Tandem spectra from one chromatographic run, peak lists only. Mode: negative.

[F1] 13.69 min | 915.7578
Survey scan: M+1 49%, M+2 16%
[78.9579|100; 168.0433|84; 855.7280|50; 301.7062|22; 702.0815|18; 639.5676|13; 87.0022|13; 375.2033|13; 345.2152|12; 465.3871|11; 231.0611|11; 131.9644|11; 181.0932|10; 83.0034|10]

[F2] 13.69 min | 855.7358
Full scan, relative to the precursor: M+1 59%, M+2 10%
[78.9580|100; 168.0426|62; 855.7343|28; 60.9422|12; 702.0520|7; 281.2484|6; 290.2583|4]

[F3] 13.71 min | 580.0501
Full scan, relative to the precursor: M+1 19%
[580.0502|100; 367.0352|8; 559.0358|2; 60.9510|1; 560.0417|1; 511.0482|1; 491.0521|1; 488.1552|1; 142.8805|1; 146.8558|1; 347.8164|1]

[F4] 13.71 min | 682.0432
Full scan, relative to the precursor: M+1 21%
[453.0339|100; 682.0419|58; 213.0142|40; 143.0109|21; 650.0535|11; 60.9474|10; 229.0098|8; 239.0118|6; 499.7569|5; 214.0182|4; 410.9236|4; 92.9948|4; 351.8004|4; 190.9857|4; 50.9655|4; 87.0366|3; 127.9561|3]

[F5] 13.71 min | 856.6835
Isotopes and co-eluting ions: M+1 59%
[281.2493|100; 78.9581|92; 168.0427|52; 395.3892|32; 60.9433|12; 702.1074|11; 579.9658|5; 325.2223|5; 199.2527|5; 169.0460|5; 719.4468|5; 732.8008|5; 84.8931|4; 281.1581|4; 118.8408|4; 251.1959|4]

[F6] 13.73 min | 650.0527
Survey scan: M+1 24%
[650.0506|100; 218.0941|18; 435.0224|16; 213.0140|14; 436.0288|9; 281.0208|4; 368.0244|4; 387.0271|4; 367.0190|4; 328.0129|3; 94.8900|3; 454.9181|3; 243.0452|3]

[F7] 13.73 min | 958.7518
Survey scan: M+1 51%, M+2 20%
[281.2491|100; 218.9640|31; 409.4051|26; 898.7311|13; 391.6807|8; 556.4194|7; 67.0324|7; 209.9985|6]

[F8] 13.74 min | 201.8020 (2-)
[164.8356|100; 201.8018|82; 166.8327|30; 159.8932|6; 219.8455|3; 141.8674|2]

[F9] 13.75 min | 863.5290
[218.1391|100; 213.0147|36; 346.8894|24; 588.7205|19; 625.4651|18; 479.0181|18; 193.8192|18]

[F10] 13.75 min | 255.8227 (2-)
[219.8455|100; 112.9850|2; 217.8507|2; 201.8347|2; 255.8221|2]

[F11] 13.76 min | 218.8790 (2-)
[160.8416|100; 174.9891|95; 198.9999|83; 178.9925|81; 198.9814|66; 170.9868|51; 190.9918|39; 201.8344|39; 61.9872|35; 175.0377|31; 154.9917|24; 157.8841|22; 60.5936|22; 172.8827|21; 199.0168|20; 132.9900|20; 95.3182|14; 158.8914|13; 69.5894|12; 116.9591|12]

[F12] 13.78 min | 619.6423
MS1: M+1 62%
[619.6407|100; 60.9474|11; 245.0063|5; 165.0447|4]

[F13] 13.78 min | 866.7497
[89.0235|100; 218.9857|89; 101.0236|59; 71.0130|55; 113.0239|30; 119.0345|24; 712.5092|22; 78.9060|22]

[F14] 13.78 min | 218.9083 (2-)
[174.9898|100; 198.9820|80; 160.8417|78; 198.9990|72; 178.9934|67; 201.8350|48; 190.9923|41; 170.9868|40; 175.0372|39; 132.9899|35; 61.9874|31; 172.8833|24; 184.8764|22; 202.8871|18; 199.0172|18; 158.8936|15; 60.5949|15; 154.9919|14; 179.0100|13; 56.1119|13; 73.3770|13; 56.9209|13; 51.9691|13; 63.8848|12; 86.9025|12; 77.3114|12; 73.6860|12; 118.1638|12; 135.0245|12; 63.0410|11]

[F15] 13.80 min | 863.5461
[60.9462|100; 702.0756|70; 213.0144|65; 367.0194|55; 435.0221|44; 331.2671|41; 265.8064|38; 613.8819|35; 586.3543|35; 98.8718|35; 65.9592|33; 638.1392|32]

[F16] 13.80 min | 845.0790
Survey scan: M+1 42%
[60.9476|100; 845.0731|87; 702.4813|83; 616.7307|38; 304.0308|37; 60.0191|37; 317.9243|36; 124.8891|34]

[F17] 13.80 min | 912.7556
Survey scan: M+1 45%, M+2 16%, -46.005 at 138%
[301.7058|100; 89.0236|81; 101.0235|71; 113.0235|54; 203.1734|53; 407.0238|49; 702.6251|49; 383.6624|48; 71.0130|48; 241.1859|47; 76.9771|47; 148.9391|46; 295.3203|45; 70.9835|45]

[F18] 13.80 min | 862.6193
[710.1656|100; 301.7094|87; 60.9527|75; 213.0155|60; 147.0541|34; 65.0221|33; 235.2577|31; 209.8583|30; 75.9077|29]

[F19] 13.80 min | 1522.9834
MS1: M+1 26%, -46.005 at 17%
[279.2328|100; 152.9950|81; 710.3475|32; 710.2061|30; 277.2150|26; 415.2238|23; 777.1152|19; 214.1225|19; 281.2483|18; 169.8357|18; 246.2453|16; 129.9658|15; 223.6120|15; 136.6516|15; 135.2949|14; 282.7083|14; 128.5080|14; 120.7029|13]

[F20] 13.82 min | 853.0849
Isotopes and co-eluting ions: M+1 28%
[215.0125|100; 853.0838|65; 215.0379|18; 213.0138|17; 60.9480|13; 139.9427|7]

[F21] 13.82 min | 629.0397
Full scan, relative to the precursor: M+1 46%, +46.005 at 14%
[629.0394|100; 60.9467|3; 416.0289|3; 609.0318|2; 276.2362|1]

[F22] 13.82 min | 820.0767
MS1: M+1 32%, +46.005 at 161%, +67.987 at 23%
[820.0786|100; 60.9508|42; 708.8090|39; 161.8482|14; 175.1597|13; 175.0773|13]

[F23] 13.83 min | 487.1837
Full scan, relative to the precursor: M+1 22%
[259.1067|100; 73.0398|65; 487.1852|53; 173.0580|9; 85.0395|9; 385.0133|6; 226.9788|5; 458.9016|5; 221.9242|5; 300.9907|4; 55.9475|4]

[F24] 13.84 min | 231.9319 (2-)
[175.9415|100; 99.9249|100; 115.9199|70; 187.9415|60; 116.9276|52; 143.9514|51; 186.9339|49; 100.9326|37; 142.9435|33; 129.9356|32; 84.9377|24; 144.9228|23; 127.8695|14; 147.9462|12; 218.9240|11; 113.9408|10; 157.9313|9; 85.9458|6; 60.9463|5; 141.9364|4; 128.9279|4; 159.8596|4; 101.9406|3; 160.0466|3; 168.0710|3; 176.9419|3; 114.9489|3; 217.0123|2; 53.1789|2; 128.8778|2; 60.0143|2; 60.7273|2; 235.9838|2; 55.3365|2; 57.0250|2; 65.9980|2]

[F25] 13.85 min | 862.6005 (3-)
[215.9130|100]

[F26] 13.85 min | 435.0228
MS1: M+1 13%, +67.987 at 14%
[435.0233|100; 415.0166|3; 327.0061|3; 215.9165|3; 215.8894|2; 347.0107|2; 395.0072|1; 374.9904|1; 367.0197|1]

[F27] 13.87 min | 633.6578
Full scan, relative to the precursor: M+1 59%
[633.6568|100; 60.9530|10; 476.7607|4; 169.2705|4; 55.5612|4; 60.7162|4; 50.1594|4]

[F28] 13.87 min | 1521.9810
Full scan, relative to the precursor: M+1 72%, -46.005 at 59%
[279.2330|100; 152.9947|76; 277.2161|42; 709.9401|34; 281.2483|19; 476.5916|18; 307.2602|16; 337.4739|16; 110.8227|16; 347.3709|16; 136.8454|14; 113.8392|14]

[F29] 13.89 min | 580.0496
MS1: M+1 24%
[580.0499|100; 367.0352|9; 560.0451|2; 559.0355|2; 60.9470|2; 491.0490|1]

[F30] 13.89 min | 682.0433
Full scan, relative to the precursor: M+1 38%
[453.0338|100; 682.0427|44; 213.0145|37; 143.0102|16; 60.9518|9; 229.0107|7; 650.0537|7; 239.0096|4; 83.0226|3; 353.6517|3; 579.2141|3; 397.8429|3; 131.9301|3]

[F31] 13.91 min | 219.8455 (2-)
[219.8455|100; 160.8417|6; 202.8869|2; 201.8347|1; 184.8758|1; 201.8801|1; 166.8661|1; 159.8934|1]

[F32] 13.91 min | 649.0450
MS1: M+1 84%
[649.0465|100; 435.0232|22; 218.9022|6; 213.0142|3; 629.0419|3; 387.0258|3; 580.0479|2; 347.0103|2; 367.0222|2; 116.9624|1; 317.9229|1; 557.7200|1; 207.2451|1]

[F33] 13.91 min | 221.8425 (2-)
[221.8425|100; 162.8386|8; 176.8368|5; 203.8320|3; 219.8453|1; 204.8835|1; 186.8723|1; 203.8748|1; 202.8869|1; 201.8791|1; 141.8675|1; 184.8766|1; 219.4831|1]

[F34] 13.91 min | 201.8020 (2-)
[164.8356|100; 201.8018|85; 166.8327|31; 219.8457|5; 159.8931|4; 141.8670|1; 184.8766|1]

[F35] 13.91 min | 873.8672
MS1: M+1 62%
[873.8592|100; 60.9413|66; 60.9447|53; 702.0356|45; 702.1540|35; 201.7888|34]

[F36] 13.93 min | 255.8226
[219.8455|100; 217.8502|2; 255.8226|2; 201.8346|1]

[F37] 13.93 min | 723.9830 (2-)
[279.2334|100; 281.2493|73; 277.2177|58; 152.9953|30; 280.2364|21; 282.2512|14; 278.2199|12; 415.2241|10; 413.2095|7; 283.2615|5; 277.1842|3; 701.5960|3; 416.2242|3; 504.9827|2; 416.6336|2; 528.3415|2; 106.3266|2]

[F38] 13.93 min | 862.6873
[60.9447|100; 213.0147|96; 60.9413|57; 626.8676|51; 211.8908|49; 701.6284|48]

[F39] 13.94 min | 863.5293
[218.0664|100; 213.0144|71; 218.0405|46; 803.7832|29; 79.0871|28; 835.1549|26]

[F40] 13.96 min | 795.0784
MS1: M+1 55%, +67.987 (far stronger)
[795.0739|100; 60.9459|77; 701.9366|47; 281.2479|47; 695.5855|32; 63.0603|31; 138.9657|30; 458.3544|29; 330.9008|27; 78.9577|27; 347.2199|26]

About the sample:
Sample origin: Danio rerio
Mass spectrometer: Thermo Q Exactive HF-X Orbitrap
Run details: method: reversed phase C18, positive/negative switching, lipidomics; material: muscle; time: 4 weeks; genotype: wild type; chromatography: Reversed phase; ACQUITY UPLC BEH C18 (100 x 2.1mm,1.7um)
Data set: Lipidomics of Tango2 Deficient and Wildtype Zebrafish Muscle Tissue
Repository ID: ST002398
